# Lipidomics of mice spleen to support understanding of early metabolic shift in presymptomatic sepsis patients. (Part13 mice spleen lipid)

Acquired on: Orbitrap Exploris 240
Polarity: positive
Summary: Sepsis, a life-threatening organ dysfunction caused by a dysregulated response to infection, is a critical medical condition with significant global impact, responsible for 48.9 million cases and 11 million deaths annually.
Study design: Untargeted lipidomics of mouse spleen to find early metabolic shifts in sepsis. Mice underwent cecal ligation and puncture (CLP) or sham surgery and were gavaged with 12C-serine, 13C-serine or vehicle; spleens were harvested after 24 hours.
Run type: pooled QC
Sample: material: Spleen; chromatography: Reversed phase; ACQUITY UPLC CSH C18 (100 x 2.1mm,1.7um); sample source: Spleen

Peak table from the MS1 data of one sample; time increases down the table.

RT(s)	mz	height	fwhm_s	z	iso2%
809	1163.284	5.4e6	3	-	-
809	1165.282	3.6e6	4	-	-
809	905.336	7.8e5	5	1	-
809	670.577	7.1e5	3	-	-
809	904.333	6.9e5	7	-	-
809	1283.293	6.3e5	6	-	-
809	767.146	4.7e5	5	-	-
810	989.186	5.8e6	5	-	-
810	1011.252	2.8e6	3	-	-
810	1010.250	2.6e6	3	-	-
810	877.160	2.1e6	5	1	75
810	1140.209	1.8e6	3	1	106
810	950.203	1.3e6	5	1	-
810	930.860	7.4e5	3	-	-
810	985.130	6.6e5	3	-	-
810	1118.223	5.0e6	4	1	92
810	1176.292	4.3e6	5	1	72
810	1084.344	3.6e6	4	1	89
810	1175.284	2.1e6	5	-	-
810	1174.287	1.8e6	6	-	-
810	800.652	1.7e6	5	1	-
810	681.484	1.3e6	20	-	-
810	1155.182	1.3e6	5	1	109
810	1345.240	1.2e6	14	-	-
810	1210.273	1.1e6	16	1	-
810	1102.193	1.0e6	6	1	89
810	985.342	9.2e5	5	-	-
810	1148.253	8.3e5	3	-	-
810	1025.264	7.4e5	4	-	-
810	718.611	5.9e5	5	-	-
811	1286.273	3.1e6	6	-	-
811	850.669	2.5e6	5	1	-
811	802.249	2.4e6	4	1	49
811	1042.232	8.0e5	5	-	-
811	1407.202	5.0e5	6	-	-
812	824.653	3.4e6	5	1	-
812	1446.157	1.4e6	5	1	-
812	741.196	7.4e5	3	-	-
812	1348.235	6.4e5	10	-	-
812	945.200	3.9e6	3	1	84
812	782.606	3.1e6	5	1	-
812	1001.289	3.0e6	6	1	-
812	931.219	2.9e6	3	1	37
812	1284.276	2.5e6	9	1	-
812	1193.239	1.0e6	4	-	-
812	1370.361	8.4e5	3	-	-
812	1401.302	5.9e5	8	-	-
813	1386.193	3.1e6	5	1	-
813	930.223	3.0e6	3	-	-
813	1287.272	2.2e6	7	1	-
813	1444.253	1.6e6	3	-	-
813	664.457	1.5e6	21	-	-
813	1341.335	1.3e6	6	1	-
813	548.504	1.1e6	5	-	-
813	1055.353	9.9e5	3	-	-
813	1268.240	9.8e5	10	1	-
814	730.575	3.3e6	5	1	-
814	1346.239	1.4e6	12	-	-
814	889.232	6.2e6	3	1	72
814	1058.255	5.1e6	6	1	101
814	1007.344	3.6e6	3	-	-
814	908.281	2.3e6	3	1	-
815	361.026	2.2e6	5	-	-
815	341.018	1.3e6	6	-	-
816	878.161	1.8e6	3	-	-
816	1370.363	4.2e6	5	1	-
816	225.043	2.7e6	6	-	-
816	281.051	2.3e6	5	-	-
816	227.449	1.9e6	5	-	-
817	1372.363	6.2e6	5	1	64
817	1187.352	6.1e6	3	-	-
817	1133.296	5.0e6	3	-	-
817	1149.108	4.5e6	3	-	-
817	1131.306	3.6e6	3	1	-
817	286.837	3.6e6	3	-	-
817	287.086	3.1e6	4	-	-
817	287.327	2.6e6	3	-	-
817	445.120	2.5e6	6	-	-
817	286.827	2.5e6	4	-	-
817	287.336	2.3e6	3	-	-
817	415.037	2.2e6	5	-	-
818	1147.543	7.0e6	3	-	-
818	285.010	5.6e6	5	-	-
818	429.089	5.0e6	5	1	-
818	780.590	4.9e6	5	1	-
818	1173.339	4.2e6	4	-	-
818	1115.283	4.0e6	3	-	-
818	1149.540	4.0e6	3	-	-
818	286.587	3.6e6	3	-	-
818	371.101	3.1e6	6	-	-
818	287.076	2.4e6	4	-	-
818	308.026	2.3e6	5	-	-
818	227.454	1.6e6	4	-	-
818	702.214	1.3e6	16	-	-
819	809.652	5.5e6	3	-	-
819	983.331	2.1e6	3	1	-
820	816.648	5.5e6	5	1	-
820	981.334	5.1e6	3	-	-
820	980.333	4.1e6	4	-	-
820	817.193	3.9e6	3	-	-
